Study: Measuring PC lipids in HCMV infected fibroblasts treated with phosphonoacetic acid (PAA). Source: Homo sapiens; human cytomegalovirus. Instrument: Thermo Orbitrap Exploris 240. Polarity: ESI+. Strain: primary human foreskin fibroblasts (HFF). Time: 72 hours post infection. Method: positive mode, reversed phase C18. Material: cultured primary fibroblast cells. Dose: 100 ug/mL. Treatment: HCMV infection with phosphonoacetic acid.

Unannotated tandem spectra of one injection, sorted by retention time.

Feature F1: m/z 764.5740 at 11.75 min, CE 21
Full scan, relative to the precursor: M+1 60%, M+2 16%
S, > 30 %: 102.1276	764.5735

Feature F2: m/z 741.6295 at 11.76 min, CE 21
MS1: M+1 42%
S, > 30 %: 741.6278	188.8857	353.1640	297.7470

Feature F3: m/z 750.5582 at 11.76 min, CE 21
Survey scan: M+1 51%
S, > 30 %: 88.1120	750.5581

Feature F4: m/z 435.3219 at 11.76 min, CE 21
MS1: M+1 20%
S, > 30 %: 435.3268	202.0898
M, 5–30 %: 408.6801	123.8927	232.2620	352.3474

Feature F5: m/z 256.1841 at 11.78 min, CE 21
S, > 30 %: 256.1841
M, 5–30 %: 194.0093
W, ≤ 5 %: 125.1073

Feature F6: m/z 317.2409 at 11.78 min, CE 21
S, > 30 %: 102.1276
M, 5–30 %: 267.7911	78.9768

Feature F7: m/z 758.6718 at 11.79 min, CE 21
S, > 30 %: 299.0618	184.0736	281.0508	355.0703	359.0284	503.1078	415.0371	149.0448	429.0880
M, 5–30 %: 341.0183	221.0844	225.0432	239.0947	360.0280	167.0553	464.8707	416.0372	342.0195	300.0627	295.1027	356.0703	638.6072	90.9518	151.8816	326.8885	98.1045	507.3065	375.0590

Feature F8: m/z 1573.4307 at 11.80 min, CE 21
S, > 30 %: 355.0700	221.0846	299.0619	225.0429	429.0888	239.0950	281.0508	359.0287
M, 5–30 %: 341.0178	356.0698	415.0365	357.0676	295.1031	430.0882	222.0848	285.0090	1573.4291	300.0613	360.0294	416.0365	1557.4049	431.0867	282.0515	223.0813	167.0553	503.1067	342.0180	283.0478

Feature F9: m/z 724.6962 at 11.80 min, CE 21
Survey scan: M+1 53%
S, > 30 %: 102.1276
M, 5–30 %: 665.4603	609.3960	361.0228

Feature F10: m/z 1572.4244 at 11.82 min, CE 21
S, > 30 %: 1572.4266
M, 5–30 %: 355.0699	221.0843	299.0619	429.0885	281.0511	225.0433	239.0950	359.0286	415.0351	341.0189
W, ≤ 5 %: 295.1028	285.0099	503.1079	369.1214	1555.3954	202.0898	917.8137	167.0549	285.6218	664.5582	266.9997	266.0307	978.1244	585.5337	227.0208	307.9851	258.4686

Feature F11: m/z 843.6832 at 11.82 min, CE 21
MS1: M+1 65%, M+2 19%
S, > 30 %: 843.6836
M, 5–30 %: 184.0731
W, ≤ 5 %: 375.9109	142.0936

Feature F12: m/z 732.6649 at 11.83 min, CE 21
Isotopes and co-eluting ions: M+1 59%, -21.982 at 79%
S, > 30 %: 184.0733	732.6658
M, 5–30 %: 408.9597

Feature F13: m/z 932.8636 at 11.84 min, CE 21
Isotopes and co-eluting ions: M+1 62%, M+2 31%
S, > 30 %: 102.1276	932.8640

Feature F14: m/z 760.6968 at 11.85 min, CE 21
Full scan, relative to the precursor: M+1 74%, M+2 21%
S, > 30 %: 184.0734	88.1121
M, 5–30 %: 760.6916	299.0621	149.0449	281.0518	505.1069	80.9480	357.0684	158.9642	282.0521
W, ≤ 5 %: 360.0284	300.0644	355.0687	301.0632	357.1427	87.0154

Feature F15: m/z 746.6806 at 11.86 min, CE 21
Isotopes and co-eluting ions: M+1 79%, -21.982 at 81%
S, > 30 %: 184.0737	746.6783
M, 5–30 %: 397.9121	684.6732	287.8882	270.0060	155.9538	319.8510

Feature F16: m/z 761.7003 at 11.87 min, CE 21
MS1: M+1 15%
S, > 30 %: 184.0734	88.1121
M, 5–30 %: 185.0767	158.9640	217.7931	336.9214	190.1609	564.1713

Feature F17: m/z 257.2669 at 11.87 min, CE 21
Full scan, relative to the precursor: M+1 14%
S, > 30 %: 257.2668
W, ≤ 5 %: 195.0125	196.0049	228.7928	78.9954	203.2059

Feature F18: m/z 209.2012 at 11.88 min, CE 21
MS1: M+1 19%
S, > 30 %: 209.2010
W, ≤ 5 %: 149.0232	167.0337

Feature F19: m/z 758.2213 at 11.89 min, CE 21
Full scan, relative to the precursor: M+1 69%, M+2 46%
S, > 30 %: 758.2221	299.0619
M, 5–30 %: 359.0284	415.0367	281.0512	184.0730	355.0698	429.0896	149.0450	341.0178	503.1087
W, ≤ 5 %: 221.0839	239.0946	167.0554	479.9108	391.8521	676.6240	161.9883	361.6862

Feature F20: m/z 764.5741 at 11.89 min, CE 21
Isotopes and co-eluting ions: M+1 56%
S, > 30 %: 102.1276	764.5739

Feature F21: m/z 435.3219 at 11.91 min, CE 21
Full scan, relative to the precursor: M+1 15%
S, > 30 %: 435.3246	218.6237	98.9840
M, 5–30 %: 101.4962	259.5607	118.8270	146.5544	56.8676

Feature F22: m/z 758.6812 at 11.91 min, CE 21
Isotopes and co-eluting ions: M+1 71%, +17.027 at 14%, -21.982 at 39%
S, > 30 %: 299.0617	758.6763	281.0506	184.0733	359.0282	429.0876	355.0706	415.0352	149.0449	341.0177
M, 5–30 %: 221.0848	503.1092	225.0426	239.0948	344.9771	300.0625	504.1074	167.0554	430.0880	194.2502	681.2888	87.9110	525.8549

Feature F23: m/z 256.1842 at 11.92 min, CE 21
S, > 30 %: 256.1841
M, 5–30 %: 194.0092
W, ≤ 5 %: 125.1073	88.0756

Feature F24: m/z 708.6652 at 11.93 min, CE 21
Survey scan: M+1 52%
S, > 30 %: 203.0861	708.6648
M, 5–30 %: 218.8029	494.8089	213.0103	124.1392	623.8568	228.0775

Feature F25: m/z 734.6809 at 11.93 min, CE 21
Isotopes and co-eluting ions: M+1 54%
S, > 30 %: 734.6819	184.0737
M, 5–30 %: 202.0898	465.0062	193.0101	101.0802	125.8497	161.0587

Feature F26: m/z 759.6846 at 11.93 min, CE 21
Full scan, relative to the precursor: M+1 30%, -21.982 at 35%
S, > 30 %: 184.0732	299.0616	759.6822	281.0512
M, 5–30 %: 430.0890	355.0717	360.0280	415.0335	300.0623	356.0703	359.0274	429.0893	282.0517	149.0449	505.1070	221.0846	342.0178	239.0947	196.8396	156.9978	79.9967	157.8931	357.0681	167.0557

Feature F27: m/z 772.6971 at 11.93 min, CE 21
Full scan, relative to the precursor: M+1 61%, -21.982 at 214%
S, > 30 %: 772.6939	184.0738	221.0847	94.0070	102.0693	598.6837	714.5793	445.6999	332.9052	88.1122	535.0239	289.8156	474.1924

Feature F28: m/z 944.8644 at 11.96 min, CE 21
S, > 30 %: 944.8636
M, 5–30 %: 203.0852	102.1279
W, ≤ 5 %: 705.4483	397.1425	471.4225

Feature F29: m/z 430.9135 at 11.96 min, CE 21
S, > 30 %: 158.9641
M, 5–30 %: 430.9147	60.0809	64.9775
W, ≤ 5 %: 294.9386	70.0331

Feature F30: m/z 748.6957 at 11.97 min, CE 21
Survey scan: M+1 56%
S, > 30 %: 88.1122	184.0739	86.9045	540.6844	100.1124	724.0103	212.9776	308.0185	170.8597

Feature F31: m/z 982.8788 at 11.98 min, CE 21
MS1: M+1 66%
S, > 30 %: 982.8845
M, 5–30 %: 184.0735	318.8458	151.0176	186.1858	179.0493
W, ≤ 5 %: 317.2287	110.9562	229.7426

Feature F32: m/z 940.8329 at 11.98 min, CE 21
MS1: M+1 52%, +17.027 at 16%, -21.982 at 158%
S, > 30 %: 940.8337
W, ≤ 5 %: 656.5615	885.7979	880.7352	335.3945	184.0732	103.9668

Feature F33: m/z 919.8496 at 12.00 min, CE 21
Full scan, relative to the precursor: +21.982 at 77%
S, > 30 %: 102.1277

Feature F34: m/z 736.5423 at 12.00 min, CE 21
S, > 30 %: 736.5421	88.1121
M, 5–30 %: 663.4541	607.3897	551.3295
W, ≤ 5 %: 495.2646	664.1644	634.6608	197.9884	149.9274	193.9754	169.9366	252.0976	402.6974

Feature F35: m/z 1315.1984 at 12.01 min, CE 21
S, > 30 %: 851.5699	369.3544	291.4217	1140.6255	197.6796	223.5113

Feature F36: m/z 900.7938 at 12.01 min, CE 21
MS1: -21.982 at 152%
S, > 30 %: 602.5227	601.5187	604.5371	603.5331
M, 5–30 %: 578.5204	184.0732	261.2016	413.0992	112.8934	582.3098	497.6819	95.0857	330.1020	577.5176	292.1054	138.8293	496.9262

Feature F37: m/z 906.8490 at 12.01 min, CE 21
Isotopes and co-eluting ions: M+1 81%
S, > 30 %: 906.8522
M, 5–30 %: 355.0698	429.0869	102.1277	239.0944	509.6745	175.9528	627.1924	248.8377	205.9619	174.8441	243.0195

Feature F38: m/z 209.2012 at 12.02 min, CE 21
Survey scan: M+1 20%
S, > 30 %: 209.2011
W, ≤ 5 %: 149.0233

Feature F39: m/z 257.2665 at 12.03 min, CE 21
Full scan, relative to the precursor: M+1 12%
S, > 30 %: 257.2668
W, ≤ 5 %: 195.0126	196.0054	143.0139	108.9148	160.9039

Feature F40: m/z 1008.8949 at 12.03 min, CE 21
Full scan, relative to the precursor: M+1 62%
S, > 30 %: 1008.8958
M, 5–30 %: 973.9325	395.9097	319.3934	141.0260	205.1151

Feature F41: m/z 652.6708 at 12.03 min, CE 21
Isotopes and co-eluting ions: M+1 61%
S, > 30 %: 88.1121	652.6720
M, 5–30 %: 565.5638	619.4856	100.0980
W, ≤ 5 %: 409.2376	90.0221

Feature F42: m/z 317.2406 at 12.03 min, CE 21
S, > 30 %: 102.1276
M, 5–30 %: 74.9620	177.9400	124.8597

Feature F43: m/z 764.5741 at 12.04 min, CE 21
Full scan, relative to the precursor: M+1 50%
S, > 30 %: 102.1277	764.5743

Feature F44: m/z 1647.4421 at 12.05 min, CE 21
S, > 30 %: 1647.4479
M, 5–30 %: 355.0699	221.0844	299.0619	225.0430	281.0511	239.0951	429.0887	359.0285	341.0178	415.0373
W, ≤ 5 %: 356.0702	295.1029	285.0092	503.1069	360.0278	222.0847	300.0613	167.0554	342.0202	286.0088	282.0521	430.0872	344.9757	489.0572	226.0426	294.5867	462.7148

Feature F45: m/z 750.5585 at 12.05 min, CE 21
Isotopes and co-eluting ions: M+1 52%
S, > 30 %: 88.1120	750.5581

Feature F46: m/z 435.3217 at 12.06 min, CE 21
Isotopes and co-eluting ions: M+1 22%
S, > 30 %: 435.3266
M, 5–30 %: 100.5434	225.5953	77.7376	58.7330	91.3053	168.0755	142.5495	52.6884	78.5706

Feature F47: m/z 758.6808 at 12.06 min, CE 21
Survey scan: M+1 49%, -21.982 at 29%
S, > 30 %: 299.0619	281.0512	758.6791	184.0736	355.0690	359.0287	429.0886	149.0450	503.1080	341.0186	221.0848
M, 5–30 %: 415.0365	504.1083	239.0950	167.0555	225.0437	300.0645	356.0706	360.0305	682.6631	712.5216	121.9556

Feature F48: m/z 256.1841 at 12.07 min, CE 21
S, > 30 %: 256.1842
W, ≤ 5 %: 194.0092	125.1074

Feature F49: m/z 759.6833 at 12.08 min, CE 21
S, > 30 %: 184.0733	299.0613	300.0626	759.6831	281.0514	359.0287
M, 5–30 %: 416.0360	429.0890	503.1091	221.0845	239.0948	430.0902	356.0700	149.0447	225.0430	282.0531	360.0314	355.0698	415.0386	505.1021	504.1047	185.0766	243.8718	341.0182	400.9852	516.3711	150.1755	159.8751

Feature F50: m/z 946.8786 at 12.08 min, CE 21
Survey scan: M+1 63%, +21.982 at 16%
S, > 30 %: 102.1277	946.8781

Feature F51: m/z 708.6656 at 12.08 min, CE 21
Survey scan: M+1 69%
S, > 30 %: 144.0038	208.1232	104.0444	196.2281	382.2854	405.7715	382.3189	421.3842
